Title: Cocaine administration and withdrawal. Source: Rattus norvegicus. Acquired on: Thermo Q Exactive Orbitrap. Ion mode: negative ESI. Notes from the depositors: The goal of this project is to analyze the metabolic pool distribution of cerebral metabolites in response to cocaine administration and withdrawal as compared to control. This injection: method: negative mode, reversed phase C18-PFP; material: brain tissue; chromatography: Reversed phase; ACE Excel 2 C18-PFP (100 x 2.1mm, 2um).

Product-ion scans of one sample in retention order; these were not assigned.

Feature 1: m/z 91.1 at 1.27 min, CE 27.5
59.0:7 70.9:8 89.0:4 90.9:100

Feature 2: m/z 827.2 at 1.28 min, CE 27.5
341.0:15 485.2:34 503.0:58 545.3:26 587.0:19 605.1:12 665.1:100 749.1:81 767.1:20 809.1:38

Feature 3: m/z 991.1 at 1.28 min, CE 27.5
485.2:56 486.1:51 606.1:16 665.0:32 666.1:49 750.1:22 827.3:42 828.1:100 912.2:38 930.0:14

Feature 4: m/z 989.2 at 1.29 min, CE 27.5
485.2:64 605.0:24 665.1:75 707.3:9 749.1:27 767.0:9 827.1:100 869.2:9 911.3:24 929.0:10

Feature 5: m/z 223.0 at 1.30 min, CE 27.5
205.1:28 206.0:100

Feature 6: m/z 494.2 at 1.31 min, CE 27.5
160.9:100 221.2:13 405.4:13 413.3:18 434.3:59 449.2:11 455.2:85 464.0:36 475.2:21 485.2:26

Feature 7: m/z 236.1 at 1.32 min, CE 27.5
148.0:73 149.0:4 164.2:3 174.0:11 191.0:11 192.0:100 193.0:6 217.3:2 220.1:3

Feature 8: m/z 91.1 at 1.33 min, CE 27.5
58.9:6 70.9:13 89.0:3 91.0:100

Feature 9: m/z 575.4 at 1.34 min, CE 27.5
313.4:7 344.1:12 434.2:14 494.2:54 515.2:46 531.4:8 536.2:88 536.8:13 545.0:100 557.6:10

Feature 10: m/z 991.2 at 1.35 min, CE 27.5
503.0:22 605.0:18 605.9:20 665.1:74 666.1:98 750.1:29 768.0:18 827.2:62 828.1:100 912.2:54

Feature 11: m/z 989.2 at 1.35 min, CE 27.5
503.0:19 545.2:17 605.0:24 665.1:91 707.3:17 749.0:33 767.2:9 827.1:100 911.1:36 971.1:17

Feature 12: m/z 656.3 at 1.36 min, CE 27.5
494.1:5 515.9:8 545.3:9 575.1:65 575.8:6 596.4:100 617.1:92 617.8:22 626.1:73 637.3:5

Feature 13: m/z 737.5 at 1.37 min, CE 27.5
575.3:10 596.3:15 617.1:12 626.2:21 648.7:3 656.1:100 659.2:3 677.3:85 698.3:98 707.2:60

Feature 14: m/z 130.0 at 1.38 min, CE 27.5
130.2:100

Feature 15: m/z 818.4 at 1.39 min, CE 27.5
617.2:6 626.0:4 656.2:30 677.3:25 698.1:25 707.3:12 737.2:100 758.3:82 779.3:100 788.3:60

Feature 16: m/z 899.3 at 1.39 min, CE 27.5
647.2:11 698.2:16 737.2:44 758.3:23 779.2:25 788.3:9 818.2:100 839.3:82 860.2:89 869.1:47

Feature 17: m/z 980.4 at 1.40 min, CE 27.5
779.4:19 818.1:47 839.3:20 860.3:24 869.2:18 899.2:100 920.4:43 921.1:8 941.3:65 950.3:19

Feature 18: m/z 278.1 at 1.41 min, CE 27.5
101.1:6 116.1:13 158.2:6 161.0:9 188.1:100 200.0:3 218.0:11 230.0:40 260.0:11

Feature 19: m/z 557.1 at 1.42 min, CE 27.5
188.1:13 230.0:4 278.0:100

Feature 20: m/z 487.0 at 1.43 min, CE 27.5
200.0:4 243.1:100

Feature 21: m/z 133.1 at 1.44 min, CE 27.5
133.2:100

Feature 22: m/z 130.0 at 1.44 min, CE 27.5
130.1:100

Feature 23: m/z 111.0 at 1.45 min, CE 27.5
110.9:100

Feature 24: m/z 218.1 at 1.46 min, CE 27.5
87.9:100 146.0:8

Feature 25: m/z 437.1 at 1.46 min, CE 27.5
218.1:100

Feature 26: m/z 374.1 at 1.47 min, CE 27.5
125.0:100 126.0:4 134.0:4 176.1:5 187.9:45 189.0:5 248.0:22 273.0:3 331.2:8 355.1:5

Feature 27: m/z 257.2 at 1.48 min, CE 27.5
124.9:100

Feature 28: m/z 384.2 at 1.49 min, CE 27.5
129.0:7 134.9:100 136.1:5 176.0:19 187.9:27 248.0:69 249.1:4 254.0:17 255.0:3 283.0:3

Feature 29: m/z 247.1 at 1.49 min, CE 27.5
117.9:100 127.9:49

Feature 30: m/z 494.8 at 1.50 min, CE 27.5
236.1:3 247.0:100

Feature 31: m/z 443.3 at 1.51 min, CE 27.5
326.2:83 327.1:15 355.2:12 357.1:21 381.2:48 399.2:62 400.3:20 401.1:100 402.3:22 425.1:24

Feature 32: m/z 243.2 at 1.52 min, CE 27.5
156.1:2 180.0:5 198.0:100 199.1:9 200.2:7 201.1:14 225.1:5 226.1:6

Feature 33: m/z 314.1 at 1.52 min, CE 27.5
152.1:100

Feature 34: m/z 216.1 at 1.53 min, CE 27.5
79.9:16 80.9:13 96.0:2 136.0:100 137.0:11 186.1:2 197.0:4 216.1:10

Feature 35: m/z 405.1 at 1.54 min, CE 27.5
183.0:39 220.7:36 225.1:30 272.1:27 333.3:18 344.0:28 360.2:44 361.2:29 362.2:100 387.0:32

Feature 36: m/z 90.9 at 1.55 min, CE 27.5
59.0:6 70.8:9 89.0:6 90.9:100

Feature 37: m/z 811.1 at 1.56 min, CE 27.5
405.0:100

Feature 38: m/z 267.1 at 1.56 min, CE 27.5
134.9:100

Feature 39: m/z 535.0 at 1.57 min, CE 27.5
267.2:100

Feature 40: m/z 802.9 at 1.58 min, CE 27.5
267.1:58 534.9:100

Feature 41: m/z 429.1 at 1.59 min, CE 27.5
135.0:100 136.1:2

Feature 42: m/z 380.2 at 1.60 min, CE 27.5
146.1:4 200.1:3 263.1:5 290.3:2 308.1:100 309.3:12 362.2:21 363.3:3

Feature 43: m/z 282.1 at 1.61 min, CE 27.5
150.0:100 150.9:5

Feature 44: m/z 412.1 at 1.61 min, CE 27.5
128.0:8 134.9:27 282.9:100

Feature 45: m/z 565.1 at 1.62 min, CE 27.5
282.1:100

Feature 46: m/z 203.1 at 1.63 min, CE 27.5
96.9:5 121.1:4 122.9:47 124.0:3 172.9:100 174.0:7 202.9:7

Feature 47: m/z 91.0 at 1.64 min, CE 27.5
58.9:7 71.0:8 89.0:3 91.0:100

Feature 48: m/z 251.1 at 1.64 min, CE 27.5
121.1:4 134.9:100 136.0:6 160.9:4 233.1:2

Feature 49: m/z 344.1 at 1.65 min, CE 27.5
190.0:36 234.0:7 258.0:3 282.1:16 285.1:4 300.1:100 302.2:7 326.1:6

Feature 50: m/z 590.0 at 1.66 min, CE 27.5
244.3:15 245.1:38 300.1:5 344.1:13 507.0:100

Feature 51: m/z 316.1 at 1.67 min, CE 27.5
187.0:2 230.0:100 231.1:14 237.0:14 271.1:2 272.2:10 273.0:97 274.0:13 299.1:3

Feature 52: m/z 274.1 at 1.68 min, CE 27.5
173.1:11 230.1:100

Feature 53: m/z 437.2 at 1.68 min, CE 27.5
128.0:7 241.0:4 257.1:3 290.2:12 308.1:32 309.1:4 362.1:32 363.1:4 419.2:100 420.2:17

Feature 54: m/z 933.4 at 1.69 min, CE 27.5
743.4:7 744.4:2 761.3:3 841.5:2 897.5:5 898.4:3 915.4:100 916.3:38

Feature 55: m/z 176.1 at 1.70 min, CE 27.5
117.1:1 132.1:1 133.0:1 146.1:1 148.0:7 148.9:1 176.0:100

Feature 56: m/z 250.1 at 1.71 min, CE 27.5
78.9:90 126.0:12 137.0:7 170.0:15 177.1:33 180.1:100 181.1:5 206.1:6 227.6:4 232.2:9

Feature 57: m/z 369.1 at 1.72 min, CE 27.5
181.0:19 199.1:59 202.0:65 243.0:70 249.1:21 261.1:49 271.2:22 279.1:20 296.1:14 352.1:100

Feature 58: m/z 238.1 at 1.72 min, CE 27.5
194.0:100

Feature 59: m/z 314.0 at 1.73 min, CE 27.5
270.0:100

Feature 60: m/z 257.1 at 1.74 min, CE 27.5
100.0:11 124.0:15 124.9:100 167.0:27 194.1:18 196.0:26 214.1:29 238.1:51 239.3:13 240.2:75

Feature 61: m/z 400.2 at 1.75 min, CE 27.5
194.0:62 238.1:4 356.1:100

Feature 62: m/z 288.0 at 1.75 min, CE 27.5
208.0:100 209.0:9

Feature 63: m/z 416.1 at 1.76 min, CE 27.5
125.0:100 126.0:4 176.0:9 218.0:8 223.1:8 230.0:34 290.1:27 373.1:33 374.2:32 399.0:15

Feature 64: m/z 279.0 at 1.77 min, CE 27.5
144.0:5 160.0:100 235.0:11 261.0:6

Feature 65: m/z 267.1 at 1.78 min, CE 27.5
194.0:7 206.0:62 207.0:5 223.0:15 250.0:100 251.1:8

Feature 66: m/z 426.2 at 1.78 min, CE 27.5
134.9:100 136.0:6 158.0:16 176.0:6 217.9:8 230.1:22 283.0:6 290.0:54 291.1:6 384.2:11

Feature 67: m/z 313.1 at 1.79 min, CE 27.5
184.0:7 231.0:28 232.0:4 233.1:100 234.2:12 270.0:2

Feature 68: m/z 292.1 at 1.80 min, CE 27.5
101.0:5 130.1:12 161.0:8 172.1:5 202.1:100 214.2:3 232.0:10 244.1:37 274.0:7

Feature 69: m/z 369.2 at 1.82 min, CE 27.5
181.2:11 199.0:43 202.0:34 242.9:30 249.1:11 261.1:22 271.1:10 325.1:18 341.1:40 352.1:100

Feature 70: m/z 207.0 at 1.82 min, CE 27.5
190.0:100

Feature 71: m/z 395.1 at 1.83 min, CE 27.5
135.0:5 233.0:3 315.1:100 316.1:12

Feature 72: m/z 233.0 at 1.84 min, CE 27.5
80.9:4 97.0:4 153.0:100 154.0:8

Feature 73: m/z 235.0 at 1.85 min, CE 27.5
79.8:2 80.9:4 82.9:3 96.9:3 153.0:69 154.0:100 155.0:12

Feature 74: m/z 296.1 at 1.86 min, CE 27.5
133.1:8 150.0:100 151.0:7 164.1:2 191.0:3 206.0:12 264.2:5 278.1:4

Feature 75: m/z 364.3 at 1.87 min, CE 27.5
217.1:3 277.1:100 278.2:13

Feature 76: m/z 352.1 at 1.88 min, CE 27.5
308.1:100 334.0:4

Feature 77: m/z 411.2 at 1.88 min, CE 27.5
127.9:100 134.1:74 280.8:2 281.9:15 392.2:2 393.1:2 394.2:3

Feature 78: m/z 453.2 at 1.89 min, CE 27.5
187.1:4 213.1:6 221.1:16 231.1:100 232.1:4 337.1:12 343.2:7 434.1:6 435.2:15 436.2:2

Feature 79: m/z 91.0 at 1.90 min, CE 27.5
59.0:6 70.9:7 88.9:3 91.0:100

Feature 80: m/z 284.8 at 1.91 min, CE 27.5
193.0:18 209.2:16 222.0:50 225.1:17 240.1:66 241.1:100 242.0:100 252.1:18 267.1:40 268.1:17

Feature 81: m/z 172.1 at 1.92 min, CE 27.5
154.1:100 172.0:17

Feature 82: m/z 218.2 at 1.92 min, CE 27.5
174.1:100 175.0:9

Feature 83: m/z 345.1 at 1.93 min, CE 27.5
171.2:11 172.1:100 268.2:3

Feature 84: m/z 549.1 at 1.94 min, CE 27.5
190.1:33 192.0:11 196.0:24 310.1:21 343.3:11 352.1:58 353.3:9 354.2:51 358.1:66 387.1:100

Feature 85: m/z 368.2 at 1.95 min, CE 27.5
154.1:12 164.0:9 172.2:70 173.1:9 259.0:100 270.1:9 271.2:12 287.1:68 323.0:12 351.2:20

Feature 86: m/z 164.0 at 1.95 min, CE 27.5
72.0:3 147.0:100 164.0:42

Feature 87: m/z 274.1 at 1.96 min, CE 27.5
192.1:6 194.0:100 195.1:5

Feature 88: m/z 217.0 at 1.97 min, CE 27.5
79.9:6 81.0:14 97.0:3 137.0:100 138.0:5 217.0:12

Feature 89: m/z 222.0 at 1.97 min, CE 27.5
177.6:2 178.2:100

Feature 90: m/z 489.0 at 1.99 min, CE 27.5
178.1:53 222.0:100

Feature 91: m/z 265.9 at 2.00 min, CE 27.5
134.0:100 222.2:4

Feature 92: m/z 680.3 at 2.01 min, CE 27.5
194.1:6 221.0:20 281.0:4 341.0:6 383.2:25 407.1:17 485.1:100 486.2:13 663.1:17 671.8:10

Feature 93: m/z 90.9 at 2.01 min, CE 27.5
58.9:5 71.0:7 88.9:4 90.9:100

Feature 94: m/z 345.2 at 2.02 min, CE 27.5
263.0:18 265.1:100 266.2:12

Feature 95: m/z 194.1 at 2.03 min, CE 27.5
105.1:3 120.9:12 139.0:3 149.0:100 150.1:7 151.0:3 166.0:10 178.9:35 179.8:5 194.0:83

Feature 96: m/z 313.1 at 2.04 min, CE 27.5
233.1:100 234.1:13

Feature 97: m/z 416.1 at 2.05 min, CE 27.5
206.1:9 223.0:26 292.1:100 335.5:12 336.2:51 354.2:12 372.0:17 381.2:9 398.1:31 399.1:63

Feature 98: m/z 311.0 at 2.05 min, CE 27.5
229.0:2 231.1:100 232.0:10

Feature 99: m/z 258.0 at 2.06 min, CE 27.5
80.8:7 178.0:100 179.1:11

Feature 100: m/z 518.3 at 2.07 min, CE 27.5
194.1:100 195.1:3
